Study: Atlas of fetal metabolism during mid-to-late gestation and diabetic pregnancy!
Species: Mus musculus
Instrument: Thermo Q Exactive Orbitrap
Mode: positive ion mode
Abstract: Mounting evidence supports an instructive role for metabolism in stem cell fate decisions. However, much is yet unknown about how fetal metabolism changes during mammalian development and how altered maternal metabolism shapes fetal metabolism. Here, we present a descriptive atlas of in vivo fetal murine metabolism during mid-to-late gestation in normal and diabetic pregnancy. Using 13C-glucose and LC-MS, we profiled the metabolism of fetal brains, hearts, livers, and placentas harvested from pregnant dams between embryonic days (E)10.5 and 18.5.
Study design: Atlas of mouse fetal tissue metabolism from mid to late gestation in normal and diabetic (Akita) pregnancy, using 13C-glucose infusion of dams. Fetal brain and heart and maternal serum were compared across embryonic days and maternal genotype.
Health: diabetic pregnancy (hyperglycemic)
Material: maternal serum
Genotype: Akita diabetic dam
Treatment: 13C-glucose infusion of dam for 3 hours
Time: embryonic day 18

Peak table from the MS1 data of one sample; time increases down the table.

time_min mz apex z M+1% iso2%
6.30 876.936 5.8e4 2 97 -
6.30 971.366 5.7e4 1 65 -
6.30 175.057 4.4e4 - - -
6.30 873.627 4.4e4 1 71 109
6.30 213.084 4.4e4 - - -
6.30 174.033 4.3e4 - - -
6.30 161.130 3.9e4 - - -
6.30 873.226 3.9e4 - - -
6.30 175.098 3.8e4 - - -
6.30 329.094 3.4e4 - - -
6.30 232.117 3.3e4 - - -
6.30 311.020 2.1e4 - - -
6.30 169.133 1.8e4 - - -
6.36 162.058 2.5e5 1 8 -
6.36 247.128 1.2e5 - - -
6.36 160.110 1.1e5 - - -
6.36 175.045 9.0e4 - - -
6.36 160.126 7.5e4 - - -
6.36 175.131 7.1e4 - - -
6.36 876.232 6.6e4 2 58 -
6.36 972.146 6.0e4 1 91 -
6.36 225.120 5.6e4 - - -
6.36 414.225 5.2e4 - - -
6.36 206.044 5.1e4 - - -
6.36 202.081 4.8e4 - - -
6.36 219.071 4.7e4 - - -
6.36 876.035 4.1e4 2 129 -
6.36 261.120 3.5e4 - - -
6.36 202.071 3.5e4 - - -
6.36 260.123 3.3e4 - - -
6.36 848.975 3.3e4 - - -
6.36 696.053 3.1e4 3 95 -
6.36 116.143 3.1e4 - - -
6.36 307.112 3.0e4 - - -
6.36 181.008 2.5e4 - - -
6.36 306.024 2.3e4 - - -
6.41 144.101 3.4e5 1 8 -
6.41 213.063 1.2e5 - - -
6.41 386.194 9.6e4 - - -
6.41 176.105 7.4e4 - - -
